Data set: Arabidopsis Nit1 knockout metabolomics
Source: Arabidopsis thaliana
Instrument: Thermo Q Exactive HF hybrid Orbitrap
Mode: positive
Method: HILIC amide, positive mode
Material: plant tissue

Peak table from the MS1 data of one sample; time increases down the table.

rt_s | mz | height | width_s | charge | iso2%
788 | 88.0758 | 5.1e6 | 8 | - | -
788 | 74.0965 | 2.0e6 | 3 | - | -
788 | 61.0399 | 1.5e6 | 5 | - | -
790 | 116.0708 | 9.1e5 | 5 | - | -
791 | 74.0965 | 1.7e6 | 5 | - | -
792 | 116.0708 | 8.4e5 | 4 | - | -
793 | 84.0445 | 1.1e6 | 6 | - | -
796 | 61.0399 | 1.5e6 | 9 | - | -
797 | 116.0707 | 1.1e6 | 17 | - | -
797 | 118.0653 | 1.9e6 | 7 | - | -
797 | 74.0965 | 1.5e6 | 4 | - | -
797 | 102.1279 | 8.8e5 | 2 | - | -
798 | 88.0758 | 4.7e6 | 10 | - | -
798 | 84.0445 | 1.2e6 | 5 | - | -
798 | 92.0370 | 6.1e5 | 5 | - | -
798 | 130.1592 | 5.3e5 | 67 | - | -
799 | 74.0965 | 1.7e6 | 2 | - | -
799 | 163.1330 | 2.4e6 | 17 | - | -
800 | 61.0399 | 1.6e6 | 5 | - | -
800 | 90.0551 | 5.5e5 | 13 | - | -
801 | 74.0965 | 1.6e6 | 5 | - | -
802 | 118.0652 | 2.0e6 | 3 | - | -
802 | 107.9669 | 9.5e5 | 5 | - | -
803 | 158.0272 | 5.1e6 | 9 | - | -
803 | 77.0389 | 6.5e5 | 2 | - | -
806 | 163.1330 | 2.5e6 | 7 | - | -
806 | 107.9669 | 8.9e5 | 3 | - | -
806 | 118.0652 | 2.0e6 | 9 | - | -
807 | 74.0965 | 1.5e6 | 4 | - | -
807 | 102.1278 | 8.6e5 | 6 | - | -
808 | 88.0758 | 4.7e6 | 3 | - | -
808 | 61.0399 | 1.4e6 | 7 | - | -
810 | 130.0500 | 2.6e6 | 3 | - | -
810 | 61.0399 | 1.4e6 | 6 | - | -
811 | 118.0864 | 1.4e6 | 10 | - | -
813 | 118.0653 | 1.9e6 | 3 | - | -
813 | 74.0965 | 1.4e6 | 6 | - | -
813 | 84.0445 | 1.1e6 | 11 | - | -
813 | 88.0758 | 4.5e6 | 11 | - | -
813 | 130.0500 | 2.7e6 | 9 | - | -
814 | 92.0370 | 6.5e5 | 10 | - | -
815 | 102.1279 | 8.8e5 | 6 | - | -
815 | 74.0965 | 1.3e6 | 3 | - | -
816 | 61.0399 | 1.3e6 | 1 | - | -
816 | 214.0992 | 8.2e5 | 5 | - | -
817 | 118.0653 | 2.0e6 | 4 | - | -
818 | 74.0965 | 1.5e6 | 1 | - | -
818 | 116.0708 | 9.4e5 | 16 | - | -
818 | 77.0390 | 7.1e5 | 13 | - | -
819 | 163.1330 | 2.4e6 | 5 | - | -
819 | 118.0653 | 1.9e6 | 3 | - | -
819 | 74.0965 | 1.4e6 | 3 | - | -
820 | 84.0445 | 1.0e6 | 7 | - | -
820 | 123.9409 | 5.4e5 | 3 | - | -
820 | 118.0654 | 1.7e6 | 2 | - | -
822 | 118.0652 | 1.9e6 | 3 | - | -
822 | 88.0758 | 4.5e6 | 3 | - | -
822 | 74.0965 | 1.4e6 | 4 | - | -
822 | 61.0399 | 1.2e6 | 4 | - | -
822 | 118.0864 | 1.2e6 | 22 | - | -
822 | 102.1279 | 8.6e5 | 7 | - | -
822 | 92.0370 | 7.0e5 | 3 | - | -
823 | 101.0792 | 5.3e5 | 8 | - | -
825 | 118.0653 | 2.0e6 | 5 | - | -
825 | 102.1279 | 8.5e5 | 6 | - | -
826 | 170.1177 | 1.3e6 | 80 | - | -
826 | 84.0445 | 9.5e5 | 6 | - | -
826 | 61.0399 | 1.2e6 | 8 | - | -
827 | 107.9669 | 5.7e5 | 9 | - | -
828 | 74.0965 | 1.2e6 | 2 | - | -
830 | 163.1330 | 2.4e6 | 20 | - | -
831 | 118.0653 | 2.0e6 | 6 | - | -
832 | 84.0445 | 9.1e5 | 2 | - | -
832 | 102.1279 | 8.8e5 | 6 | - | -
832 | 74.0965 | 1.5e6 | 5 | - | -
832 | 90.0551 | 5.5e5 | 11 | - | -
834 | 84.0444 | 7.6e5 | 2 | - | -
835 | 74.0965 | 1.5e6 | 6 | - | -
836 | 92.0370 | 1.0e6 | 2 | - | -
837 | 73.0649 | 5.9e5 | 15 | - | -
837 | 77.0390 | 5.4e5 | 5 | - | -
838 | 88.0758 | 4.3e6 | 13 | - | -
838 | 61.0399 | 1.2e6 | 6 | - | -
838 | 60.0447 | 5.3e5 | 59 | - | -
838 | 106.0500 | 5.3e5 | 7 | - | -
839 | 74.0966 | 1.4e6 | 2 | 1 | -
839 | 84.0445 | 9.2e5 | 15 | - | -
839 | 83.0605 | 6.3e5 | 15 | - | -
840 | 74.0965 | 1.6e6 | 1 | - | -
841 | 88.0758 | 4.1e6 | 2 | - | -
841 | 61.0399 | 1.1e6 | 8 | - | -
841 | 92.0370 | 1.0e6 | 1 | - | -
841 | 116.0707 | 9.1e5 | 12 | - | -
842 | 88.0758 | 4.2e6 | 8 | - | -
842 | 74.0965 | 1.5e6 | 6 | - | -
842 | 102.1279 | 8.0e5 | 6 | - | -
842 | 118.0864 | 7.4e5 | 2 | - | -
843 | 73.0649 | 6.0e5 | 2 | - | -
844 | 73.0649 | 7.4e5 | 1 | - | -
845 | 118.0654 | 1.9e6 | 3 | - | -
845 | 118.0863 | 7.3e5 | 6 | - | -
846 | 77.0389 | 6.2e5 | 9 | - | -
846 | 163.1330 | 2.4e6 | 9 | - | -
847 | 74.0965 | 1.5e6 | 1 | - | -
847 | 118.0652 | 2.3e6 | 6 | - | -
848 | 102.1279 | 7.0e5 | 6 | - | -
849 | 74.0965 | 1.7e6 | 2 | 1 | -
849 | 61.0399 | 1.3e6 | 3 | - | -
849 | 83.0604 | 8.4e5 | 3 | - | -
849 | 60.0447 | 6.9e5 | 18 | - | -
850 | 77.0389 | 6.8e5 | 10 | - | -
850 | 92.0370 | 9.5e5 | 3 | - | -
850 | 73.0649 | 8.7e5 | 6 | - | -
851 | 118.0653 | 1.9e6 | 2 | - | -
853 | 73.0649 | 7.9e5 | 2 | - | -
853 | 101.0792 | 5.4e5 | 3 | - | -
853 | 92.0370 | 1.2e6 | 3 | 1 | -
853 | 61.0399 | 1.1e6 | 4 | - | -
853 | 116.0707 | 9.3e5 | 8 | - | -
853 | 102.1279 | 7.3e5 | 4 | - | -
854 | 88.0758 | 4.1e6 | 5 | - | -
855 | 61.0399 | 1.1e6 | 7 | - | -
855 | 114.0915 | 5.4e5 | 17 | - | -
858 | 83.0605 | 6.9e5 | 4 | 1 | -
858 | 102.1278 | 6.8e5 | 5 | - | -
859 | 74.0965 | 1.7e6 | 8 | - | -
860 | 139.9148 | 6.6e5 | 40 | - | -
861 | 61.0399 | 1.0e6 | 2 | - | -
861 | 116.0707 | 9.5e5 | 3 | - | -
861 | 106.0500 | 5.9e5 | 7 | - | -
861 | 74.0965 | 1.9e6 | 6 | - | -
861 | 92.0370 | 1.2e6 | 2 | - | -
863 | 88.0758 | 4.3e6 | 8 | - | -
864 | 61.0399 | 8.9e5 | 2 | - | -
864 | 114.0915 | 6.5e5 | 13 | - | -
864 | 84.0445 | 6.4e5 | 3 | - | -
864 | 102.1278 | 6.1e5 | 6 | - | -
864 | 101.0792 | 5.7e5 | 17 | - | -
865 | 118.0652 | 2.0e6 | 4 | - | -
865 | 61.0399 | 8.9e5 | 1 | - | -
865 | 106.0500 | 5.4e5 | 2 | - | -
865 | 90.0551 | 5.3e5 | 6 | - | -
866 | 92.0370 | 1.4e6 | 2 | - | -
866 | 144.9823 | 1.1e6 | 67 | - | -
866 | 118.0653 | 1.8e6 | 2 | - | -
867 | 74.0965 | 1.6e6 | 1 | - | -
867 | 118.0654 | 1.9e6 | 1 | - | -
868 | 74.0965 | 1.6e6 | 4 | - | -
868 | 61.0399 | 9.1e5 | 2 | - | -
868 | 84.0445 | 6.2e5 | 2 | - | -
868 | 90.0551 | 5.6e5 | 20 | 1 | -
869 | 106.0500 | 5.9e5 | 3 | - | -
869 | 61.0399 | 8.5e5 | 3 | - | -
870 | 106.0500 | 5.3e5 | 3 | - | -
871 | 101.0792 | 5.4e5 | 2 | 1 | -
871 | 88.0758 | 4.3e6 | 3 | - | -
872 | 61.0399 | 9.0e5 | 3 | - | -
874 | 114.0915 | 5.6e5 | 8 | - | -
875 | 106.0500 | 5.6e5 | 1 | - | -
875 | 88.0758 | 4.3e6 | 4 | - | -
876 | 118.0653 | 1.7e6 | 3 | - | -
877 | 61.0399 | 1.0e6 | 4 | - | -
877 | 106.0500 | 6.0e5 | 2 | - | -
878 | 92.0370 | 1.0e6 | 4 | - | -
878 | 106.0500 | 6.1e5 | 2 | - | -
878 | 88.0758 | 4.2e6 | 3 | - | -
879 | 116.0709 | 8.5e5 | 1 | - | -
882 | 106.0500 | 5.6e5 | 2 | - | -
883 | 101.0792 | 5.6e5 | 4 | - | -
885 | 88.0758 | 4.4e6 | 10 | - | -
885 | 61.0399 | 9.3e5 | 6 | - | -
885 | 84.0445 | 7.2e5 | 8 | - | -
885 | 106.0500 | 6.9e5 | 3 | 1 | 3
885 | 114.0915 | 6.5e5 | 6 | - | -
887 | 74.0965 | 1.0e6 | 3 | - | -
889 | 92.0370 | 8.5e5 | 1 | 1 | -
889 | 84.0445 | 6.1e5 | 5 | - | -
891 | 88.0758 | 4.0e6 | 2 | - | -
891 | 116.0709 | 7.7e5 | 4 | - | -
891 | 114.0915 | 6.2e5 | 3 | - | -
892 | 118.0653 | 1.9e6 | 4 | - | -
892 | 84.0445 | 6.5e5 | 3 | - | -
892 | 106.0500 | 5.3e5 | 5 | - | -
893 | 88.0758 | 4.0e6 | 2 | - | -
894 | 101.0792 | 5.7e5 | 8 | - | -
895 | 118.0652 | 1.9e6 | 3 | - | -
895 | 88.0758 | 3.9e6 | 2 | - | -
896 | 77.0390 | 5.6e5 | 7 | - | -
896 | 84.0445 | 5.7e5 | 1 | - | -
897 | 106.0500 | 5.6e5 | 5 | - | -
897 | 88.0758 | 4.2e6 | 3 | - | -
898 | 74.0965 | 8.5e5 | 2 | - | -
